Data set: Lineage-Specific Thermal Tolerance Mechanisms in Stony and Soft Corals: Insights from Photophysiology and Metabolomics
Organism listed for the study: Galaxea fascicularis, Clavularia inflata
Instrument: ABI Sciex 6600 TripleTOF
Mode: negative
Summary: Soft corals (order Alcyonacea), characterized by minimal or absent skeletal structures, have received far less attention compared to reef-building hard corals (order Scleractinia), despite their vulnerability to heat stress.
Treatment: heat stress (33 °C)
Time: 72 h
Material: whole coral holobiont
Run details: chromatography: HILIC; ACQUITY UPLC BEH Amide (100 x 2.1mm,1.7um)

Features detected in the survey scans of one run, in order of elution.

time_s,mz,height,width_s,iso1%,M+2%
188,126.031,1.1e6,192,-,-
188,725.317,7.5e5,4,-,-
188,157.087,5.4e5,3,-,-
188,723.300,5.2e5,6,-,-
189,178.927,6.1e6,4,8,79
189,159.906,5.5e6,4,6,7
189,226.809,2.6e6,3,-,-
189,436.284,2.5e6,3,-,-
189,273.939,2.2e6,3,-,-
189,139.897,1.5e6,21,-,-
189,258.764,1.4e6,3,-,-
189,182.922,1.4e6,3,-,-
189,254.008,1.3e6,3,-,-
189,262.784,1.1e6,3,-,-
189,137.892,9.6e5,13,-,-
189,110.926,9.0e5,5,-,-
189,123.902,8.9e5,5,-,-
189,577.303,8.6e5,5,-,-
189,112.040,7.8e5,97,-,-
189,141.895,7.7e5,22,-,-
189,231.018,7.6e5,5,-,-
189,94.005,7.2e5,64,-,-
189,628.326,5.3e5,3,-,-
189,117.029,4.6e5,79,-,-
190,126.971,7.8e6,126,-,-
190,112.015,4.6e6,35,-,-
190,103.015,3.7e6,9,-,-
190,205.946,3.5e6,3,-,-
190,224.812,3.4e6,3,-,-
190,152.937,2.9e6,7,16,89
190,168.914,2.1e6,7,-,-
190,118.965,1.6e6,71,-,-
190,222.815,1.5e6,3,-,-
190,207.943,1.5e6,3,-,-
190,301.217,1.4e6,5,-,-
190,170.911,1.3e6,8,-,-
190,112.923,1.3e6,11,-,-
190,240.790,1.1e6,3,-,-
190,171.068,9.9e5,177,-,-
190,138.031,8.4e5,44,-,-
190,264.834,8.1e5,3,-,-
190,123.020,7.3e5,138,-,-
190,212.002,6.6e5,7,-,-
190,262.837,6.5e5,3,-,-
190,167.837,6.1e5,18,-,-
190,156.931,6.1e5,7,-,-
190,97.004,5.5e5,66,-,-
190,115.015,4.7e5,32,-,-
190,198.078,4.7e5,87,-,-
190,125.024,4.6e5,41,-,-
190,224.033,8.0e6,13,-,-
190,182.930,6.9e6,4,12,53
190,303.233,4.2e6,5,21,-
190,192.959,2.7e6,15,-,-
190,135.895,2.6e6,11,-,-
190,95.025,2.5e6,185,-,-
190,159.845,1.3e6,8,-,-
190,195.811,1.2e6,11,-,-
190,104.025,1.1e6,84,-,-
190,194.956,1.0e6,15,-,-
190,161.842,9.9e5,9,-,-
190,209.949,9.4e5,3,-,-
190,275.202,9.1e5,10,-,-
190,163.840,8.9e5,9,-,-
190,216.982,8.4e5,24,-,-
190,161.995,7.4e5,62,-,-
190,206.846,7.2e5,3,-,-
190,152.047,6.8e5,86,-,-
190,170.833,6.7e5,14,-,-
190,279.233,6.4e5,9,-,-
190,232.965,6.3e5,3,-,-
190,148.052,6.1e5,179,-,-
190,176.035,5.8e5,38,-,-
190,170.011,5.2e5,24,-,-
190,114.921,5.1e5,12,-,-
190,146.000,5.1e5,18,-,-
190,150.031,4.9e5,74,-,-
190,168.836,4.8e5,16,-,-
190,77.015,4.6e5,22,-,-
191,205.000,4.1e6,62,-,-
191,655.519,3.2e6,4,48,-
191,176.981,3.1e6,14,17,49
191,100.004,2.3e6,191,-,-
191,118.041,2.0e6,51,-,-
191,122.000,2.0e6,104,-,-
191,86.025,1.4e6,181,-,-
191,96.046,8.6e5,105,-,-
191,283.264,8.0e5,28,-,-
191,759.328,7.7e5,5,-,-
191,165.837,7.1e5,10,-,-
191,111.009,6.5e5,33,-,-
191,281.249,6.1e5,9,-,-
191,508.377,4.6e5,3,-,-
192,109.004,2.1e6,170,-,-
192,514.294,1.7e6,3,-,-
192,193.000,6.8e5,39,-,-
192,71.279,6.6e5,3,-,-
192,179.072,5.5e5,3,-,-
192,699.459,5.3e5,3,-,-
192,171.832,4.9e5,11,-,-
192,301.202,4.7e5,4,-,-
192,568.399,8.3e6,3,37,-
192,136.892,7.0e6,13,-,-
192,551.383,3.8e6,3,-,-
192,544.354,3.2e6,4,29,-
192,107.036,1.8e6,185,-,-
192,169.834,8.9e5,18,-,-
192,476.351,8.6e5,3,-,-
192,783.337,8.5e5,4,-,-
192,580.398,7.7e5,3,-,-
192,506.362,7.1e5,3,-,-
192,747.360,7.0e5,4,-,-
192,252.952,6.2e5,4,-,-
192,149.036,5.6e5,22,-,-
192,83.027,5.1e5,3,-,-
192,299.187,4.7e5,6,-,-
193,627.488,2.4e6,3,46,15
193,169.062,1.6e6,4,-,-
193,524.278,9.5e5,3,-,-
193,124.999,9.3e5,116,-,-
193,159.966,8.6e5,13,-,-
193,133.041,6.7e5,153,-,-
193,506.326,6.6e5,5,-,-
193,120.962,6.5e5,42,-,-
193,129.970,6.0e5,24,-,-
193,142.051,5.3e5,5,-,-
193,429.153,5.2e5,5,-,-
193,310.926,5.0e5,9,-,-
194,93.009,7.5e6,21,-,-
194,71.014,7.3e6,2,8,-
194,90.010,4.4e6,9,-,-
194,480.346,3.8e6,3,23,-
194,124.052,2.9e6,36,-,-
194,554.383,1.7e6,3,32,-
194,110.000,1.4e6,66,-,-
194,136.052,1.1e6,179,-,-
194,132.057,9.3e5,106,-,-
194,462.335,8.4e5,3,-,-
194,208.000,6.8e5,62,-,-
194,975.487,6.6e5,5,61,-
194,562.339,5.6e5,4,-,-
194,721.345,5.1e5,3,-,-
194,134.036,2.2e6,185,-,-
194,480.311,7.7e5,9,-,-
194,167.071,6.0e5,4,-,-
195,448.320,9.5e6,3,24,-
195,110.036,6.5e6,80,-,-
195,213.026,1.8e6,3,-,-
195,229.003,1.6e6,3,-,-
195,137.036,1.3e6,183,-,-
195,196.010,7.4e5,3,-,-
195,147.068,6.6e5,46,-,-
195,142.026,4.6e5,48,-,-
196,87.020,6.6e6,25,-,-
196,86.008,2.5e6,48,-,-
196,478.294,2.2e6,4,36,-
196,540.368,2.2e6,3,-,-
196,192.030,2.2e6,19,-,-
196,119.036,1.8e6,114,-,-
196,939.512,9.4e5,5,65,-
196,523.352,8.2e5,3,-,-
197,434.304,7.4e5,3,-,-
197,372.107,7.2e5,5,-,-
198,439.391,8.5e5,3,-,-
198,119.947,6.0e5,17,-,-
198,681.407,5.5e5,4,-,-
198,989.716,4.6e5,3,-,-
198,112.015,4.2e6,7,-,-
198,452.279,2.0e6,3,-,-
198,145.052,7.7e5,107,-,-
198,201.021,6.4e5,6,-,-
198,181.052,6.3e5,34,-,-
198,183.068,5.5e5,58,-,-
199,425.375,6.1e6,3,28,-
199,116.025,5.6e6,5,-,-
199,82.030,4.1e6,16,-,-
199,671.514,3.3e6,4,40,14
199,115.051,2.8e6,222,-,-
199,452.315,2.5e6,3,-,-
199,120.057,2.4e6,32,-,-
199,143.071,1.0e6,4,-,-
199,121.041,6.4e5,30,-,-
199,168.005,5.7e5,20,-,-
200,657.498,8.8e6,4,44,11
200,89.015,3.2e6,5,-,-
200,211.995,8.4e5,19,-,-
200,169.016,4.9e5,68,-,-
201,79.030,6.6e6,6,-,-
201,411.360,2.7e6,3,28,-
201,109.041,2.7e6,184,-,-
201,438.299,1.4e6,3,-,-
201,427.138,4.8e5,3,-,-
202,653.376,1.4e6,4,-,-
202,643.483,1.2e6,4,39,-
202,119.976,6.2e5,26,-,-
202,113.036,2.5e6,64,-,-
202,128.968,2.5e6,119,-,-
202,689.353,5.5e5,3,-,-
203,397.344,6.2e6,3,27,-
203,90.010,4.6e6,6,-,-
203,484.284,7.4e5,3,-,-
203,199.010,6.0e5,11,-,-
203,274.950,5.0e5,10,-,-
204,82.030,4.1e6,7,-,-
204,186.978,1.2e6,9,-,-
204,170.047,7.4e5,183,-,-
204,257.016,6.3e5,9,-,-
204,317.019,5.7e5,3,-,-
204,292.961,1.4e6,7,-,-
204,281.028,1.1e6,5,-,-
204,301.042,1.1e6,3,-,-
204,480.310,7.8e5,6,-,-
204,213.997,7.2e5,5,-,-
204,258.955,6.7e5,3,-,-
204,272.993,5.8e5,7,-,-
204,193.036,4.9e5,11,-,-
205,116.025,5.9e6,7,-,-
205,73.029,7.2e5,55,-,-
205,173.047,5.5e5,180,-,-
205,966.645,5.0e5,4,-,-
206,907.571,2.0e6,4,55,16
206,494.222,1.3e6,10,29,-
206,143.071,7.4e5,4,-,-
206,84.009,6.1e5,48,-,-
206,94.013,4.7e5,73,-,-
206,112.015,3.7e6,10,-,-
206,105.046,2.3e6,147,-,-
206,893.556,6.2e5,3,-,-
207,879.540,1.6e6,3,50,-
207,140.047,5.6e5,185,-,-
208,450.336,4.2e6,3,27,-
208,229.181,8.5e5,3,-,-
208,155.020,4.8e5,12,-,-
208,79.030,6.8e6,11,-,-
208,230.024,1.0e6,3,24,-
209,436.320,9.1e5,3,-,-
209,86.001,8.7e5,109,-,-
210,226.083,7.4e5,4,-,-
210,116.025,5.4e6,5,-,-
210,453.265,3.2e6,4,25,-
210,259.013,2.0e6,4,-,-
210,737.459,1.1e6,3,97,-
211,912.606,1.4e6,3,65,-
211,725.375,1.2e6,3,45,-
211,421.239,9.8e5,3,25,-
211,422.304,7.4e5,3,-,-
212,82.030,4.0e6,9,-,-
212,107.025,1.7e6,185,-,-
212,79.957,7.5e5,5,-,-
212,672.412,7.2e5,3,-,-
213,94.981,7.9e6,3,-,-
214,89.015,3.1e6,15,-,-
214,103.015,2.8e6,8,-,-
214,79.957,2.1e6,5,-,-
214,212.948,1.5e6,4,-,-
214,699.361,1.5e6,3,36,-
214,332.981,8.0e5,3,-,-
214,126.905,5.5e5,44,-,-
214,236.992,4.0e6,6,19,13
214,136.991,1.7e6,3,-,-
214,332.993,1.6e6,3,-,-
214,252.970,1.5e6,5,-,-
214,156.001,1.2e6,5,-,-
214,214.945,8.2e5,4,-,-
214,264.037,7.4e5,3,-,-
214,78.035,7.0e5,3,-,-
214,280.014,5.9e5,3,-,-
214,194.047,5.4e5,44,-,-
214,394.982,5.1e5,7,-,-
215,146.036,5.3e5,147,-,-
216,79.030,6.7e6,9,6,-
216,116.025,5.2e6,3,-,-
216,469.401,1.6e6,3,-,-
216,677.375,9.6e5,3,-,-
216,341.065,5.8e5,5,-,-
216,112.015,3.9e6,9,-,-
216,182.930,2.7e6,5,15,43
216,155.911,2.6e6,5,-,-
216,86.008,2.2e6,32,-,-
216,157.908,2.2e6,5,-,-
216,130.889,2.1e6,5,-,-
216,128.892,2.0e6,5,-,-
216,209.949,1.3e6,5,-,-
216,653.376,1.3e6,3,39,-
216,132.886,9.2e5,6,-,-
216,159.906,6.8e5,6,-,-
217,671.329,5.6e6,3,42,-
217,87.020,5.4e6,3,-,-
217,455.386,5.0e6,3,27,-
217,415.146,5.0e6,3,17,-
217,397.135,4.2e6,3,15,-
217,731.350,1.2e6,3,-,-
217,168.034,9.9e5,3,-,-
217,275.202,9.9e5,3,-,-
217,467.386,8.7e5,3,-,-
217,509.233,5.6e5,5,-,-
217,197.058,4.7e5,79,-,-
217,325.108,4.8e6,3,12,-
217,90.010,4.4e6,7,-,-
217,129.019,3.7e6,9,-,-
217,709.323,3.7e6,3,37,33
217,101.024,3.0e6,6,-,-
217,151.026,2.4e6,6,-,-
217,707.306,2.1e6,3,38,-
217,733.365,2.1e6,3,38,-
217,465.370,1.6e6,3,-,-
217,199.988,1.5e6,104,-,-
217,333.073,9.3e5,11,-,-
217,107.044,7.5e5,114,-,-
217,124.015,5.1e5,58,-,-
217,127.974,4.6e5,40,-,-
218,564.368,5.1e6,3,32,-
218,449.304,1.0e6,3,-,-
218,317.078,6.0e5,37,-,-
218,170.072,4.9e5,38,-,-
219,144.030,4.1e6,5,-,-
219,241.119,3.1e6,3,-,-
219,96.057,1.3e6,182,-,-
219,125.036,8.6e5,92,-,-
219,599.360,8.0e5,3,-,-
219,583.382,7.6e5,3,-,-
219,255.084,6.5e5,7,-,-
219,164.836,6.3e5,9,-,-
219,190.036,6.3e5,4,-,-
219,649.344,5.8e5,3,-,-
219,255.822,5.8e5,13,-,-
219,160.052,5.3e5,181,-,-
219,231.084,4.7e5,7,-,-
219,87.020,5.6e6,3,-,-
219,439.354,3.2e6,3,26,-
219,89.014,3.0e6,3,-,-
219,160.842,2.1e6,7,-,-
219,162.839,1.8e6,7,-,-
219,550.352,1.4e6,3,-,-
219,121.004,1.2e6,89,-,-
219,123.056,5.5e5,181,-,-
220,150.998,9.7e5,89,-,-
221,113.024,1.4e6,72,-,-
221,159.068,6.6e5,54,-,-
221,116.025,5.7e6,9,-,-
221,101.024,3.3e6,36,-,-
221,230.997,1.7e6,5,-,-
221,536.336,1.6e6,3,-,-
221,216.998,7.8e5,7,-,-
221,221.067,6.0e5,56,-,-
221,93.022,5.6e5,139,-,-
221,158.036,5.5e5,173,-,-
221,80.002,4.9e5,114,-,-
221,132.020,4.8e5,66,-,-
222,87.020,5.7e6,4,-,-
222,122.036,2.8e6,62,-,-
222,120.057,2.3e6,17,-,-
222,115.040,2.3e6,5,-,-
222,301.042,7.3e5,4,-,-
222,317.019,6.0e5,4,-,-
222,195.067,4.8e5,73,-,-
222,171.031,4.6e5,23,-,-
223,89.015,3.0e6,5,-,-
223,124.052,2.6e6,9,-,-
223,120.031,6.3e5,70,-,-
223,571.328,6.0e5,3,-,-
223,218.033,4.7e5,36,-,-
224,267.074,2.7e6,14,9,-
224,411.323,8.8e5,3,-,-
224,257.819,5.5e5,13,-,-
225,399.323,7.1e6,3,24,-
225,79.030,6.2e6,10,-,-
225,196.029,1.5e6,4,-,-
225,184.063,8.0e5,48,-,-
226,280.050,6.5e5,5,-,-
227,150.042,8.3e5,4,-,-
229,549.256,6.7e5,5,-,-
229,187.010,3.1e6,50,-,-
229,130.889,2.7e6,4,-,-
229,128.892,2.6e6,4,-,-
229,132.886,1.1e6,3,-,-
229,344.999,9.1e5,33,-,-
230,87.020,4.9e6,5,-,-
230,112.015,3.8e6,4,-,-
230,202.988,2.8e6,36,-,-
230,266.090,1.0e6,3,-,-
230,169.995,7.0e5,48,-,-
230,94.030,6.3e5,157,-,-
230,329.022,6.1e5,36,-,-
231,189.007,5.7e5,48,-,-
231,79.030,5.9e6,3,-,-
231,90.010,4.1e6,6,6,-
231,313.202,4.7e5,5,-,-
232,124.052,2.8e6,3,-,-
232,103.015,2.7e6,14,-,-
232,103.040,1.0e6,5,-,-
232,185.047,5.2e5,184,-,-
233,152.039,2.8e6,3,13,-
233,89.014,2.6e6,3,-,-
233,188.011,5.3e5,16,-,-
235,90.010,3.8e6,3,-,-
235,181.062,8.5e5,9,-,-
235,137.072,4.6e5,11,-,-
236,643.290,5.1e5,3,-,-
237,90.010,3.7e6,6,-,-
